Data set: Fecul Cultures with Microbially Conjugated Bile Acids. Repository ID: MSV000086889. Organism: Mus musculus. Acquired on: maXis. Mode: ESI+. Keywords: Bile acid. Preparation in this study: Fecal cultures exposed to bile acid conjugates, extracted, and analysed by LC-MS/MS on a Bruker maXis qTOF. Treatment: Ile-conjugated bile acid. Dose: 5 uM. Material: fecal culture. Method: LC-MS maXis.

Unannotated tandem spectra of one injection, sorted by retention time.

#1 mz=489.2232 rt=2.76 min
vs [above 50% of base peak]: m/z 203.1014	318.1270
s [20-50%]: m/z 231.0968	245.0742	262.1382	373.1760
m [5-20%]: m/z 372.1873	140.0669	390.1938	171.0742	185.0900	168.0630	319.1334	242.1501	217.0802	147.1105	358.1613	246.0797	143.1172	84.0435	244.0909	244.1262	229.1547	213.0835	130.0830	346.1219
w [below 5%]: m/z 204.1031	189.0871

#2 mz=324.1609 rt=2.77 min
vs [above 50% of base peak]: m/z 272.1339
s [20-50%]: m/z 213.0865
m [5-20%]: m/z 112.0842	229.1512	273.1359	213.1201	200.1490	120.0797	129.1011	212.1026	183.1204	157.1068	244.1396	255.1111	271.1479	199.0736
w [below 5%]: m/z 183.1486	181.0947	180.0798	274.1423	254.1236	294.1629	195.0766	136.0731	154.0925	84.0788	227.1111	174.1327

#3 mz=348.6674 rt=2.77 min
vs [above 50% of base peak]: m/z 110.0690	253.0923
s [20-50%]: m/z 136.0734	340.1226	322.1110	244.1282
m [5-20%]: m/z 235.0782	130.0505	147.0745	207.0834	129.1016	171.0759	236.0839	175.0694	252.1093	200.0315	127.0433	207.1099	223.1510	227.0998	304.1017	332.1401	157.0520	240.1247	129.0685	245.1333	305.0947	284.1234

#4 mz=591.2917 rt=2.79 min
vs [above 50% of base peak]: m/z 332.1418
s [20-50%]: m/z 591.2868	333.1458	223.1524	251.1492
m [5-20%]: m/z 185.0887	235.0868	110.0706	157.0952	424.7122	431.2212	474.2548
w [below 5%]: m/z 582.2819	116.0678	361.1923	173.1307	187.1031	425.7240	371.1508	334.1471

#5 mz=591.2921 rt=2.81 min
vs [above 50% of base peak]: m/z 332.1427
s [20-50%]: m/z 251.1465	591.2925	333.1463	185.0923
m [5-20%]: m/z 223.1533	235.0900	110.0684	314.1350
w [below 5%]: m/z 379.2115	224.1561	186.0900	361.1977	582.2900	252.1512	157.0967	431.2072	148.0566	517.7609	130.0473	411.7235

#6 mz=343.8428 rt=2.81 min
vs [above 50% of base peak]: m/z 110.0692
s [20-50%]: m/z 129.1019	244.1653	84.0777	136.0742
m [5-20%]: m/z 147.1108	120.0805	130.0840	248.1468	217.1338	116.0648	102.0520	198.1237	226.1531	227.1378	196.0588	266.1635	155.0927	181.0938	278.1523	137.0798	213.1221	342.1566	150.0872	197.0871	326.1205
w [below 5%]: m/z 210.1247	212.1181

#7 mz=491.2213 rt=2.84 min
vs [above 50% of base peak]: m/z 175.0879	127.0846
s [20-50%]: m/z 229.1513	203.0826	171.0747	242.1818	245.0730	318.1302	129.1004
m [5-20%]: m/z 294.1134	263.0694	276.1001	143.1158	422.1992	182.0425	188.0736	102.0536	149.0247	332.1251	376.1122	319.1350	213.0865	476.2209	370.2355	177.0842	358.2069	382.1790	199.0748

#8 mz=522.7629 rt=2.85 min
vs [above 50% of base peak]: m/z 332.1416
s [20-50%]: m/z 235.0875	242.1471
m [5-20%]: m/z 333.1442	185.0914	148.0581	472.2360	157.0976	225.1229	522.7618	314.1339	214.1536	129.0984
w [below 5%]: m/z 236.0996	513.7599	240.1301	131.1219	473.2521	187.1012	344.1499	239.1468	175.1167	213.1197	318.1258	373.1657	201.1219	257.1582	370.2399

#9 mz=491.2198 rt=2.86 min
vs [above 50% of base peak]: m/z 229.1537	129.1013
s [20-50%]: m/z 175.0881	182.0419	127.0840	171.0754
m [5-20%]: m/z 201.1222	422.2006	183.1462	176.0961	276.0956	323.1549	84.0784	241.0798	147.0713	240.1325	203.0832	215.1401	263.0663	277.0834	242.1810	128.0869	233.0924	286.1380	86.0919	187.1073	216.0883	230.1051

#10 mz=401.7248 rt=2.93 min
vs [above 50% of base peak]: m/z 244.1263
s [20-50%]: m/z 147.0745	299.2041	136.0737	281.1941	227.1007	233.1246	181.1307
m [5-20%]: m/z 84.0791	261.1191	130.0475	183.1482	129.0994	245.1292	396.2544	200.1373	219.1493	155.1166	110.0694	247.1401	182.1274	183.1116	226.1155	271.2094	137.0764	297.1895	115.0876	172.1440

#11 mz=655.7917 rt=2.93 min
vs [above 50% of base peak]: m/z 229.1511
s [20-50%]: m/z 175.0869	203.0833
m [5-20%]: m/z 127.0854	102.0546	219.0941	447.1570	256.0907	533.2407	332.1189	230.1562	148.0572
w [below 5%]: m/z 376.1856	215.1332	231.1641	631.2592	183.1456	276.0997	388.1505	127.0455	261.0887

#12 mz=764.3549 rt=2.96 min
vs [above 50% of base peak]: m/z 260.1214
s [20-50%]: m/z 764.3537
m [5-20%]: m/z 189.0830	237.0903	515.1882	632.7039	300.1122	262.1219	399.1963	444.1726	368.2398	152.0576	241.1159	272.1372	316.1336	297.1385	355.1999	480.1642	292.1166	474.2641	480.1992	591.7277	634.8074	599.3670	432.1692	762.4260	258.1407	203.1065
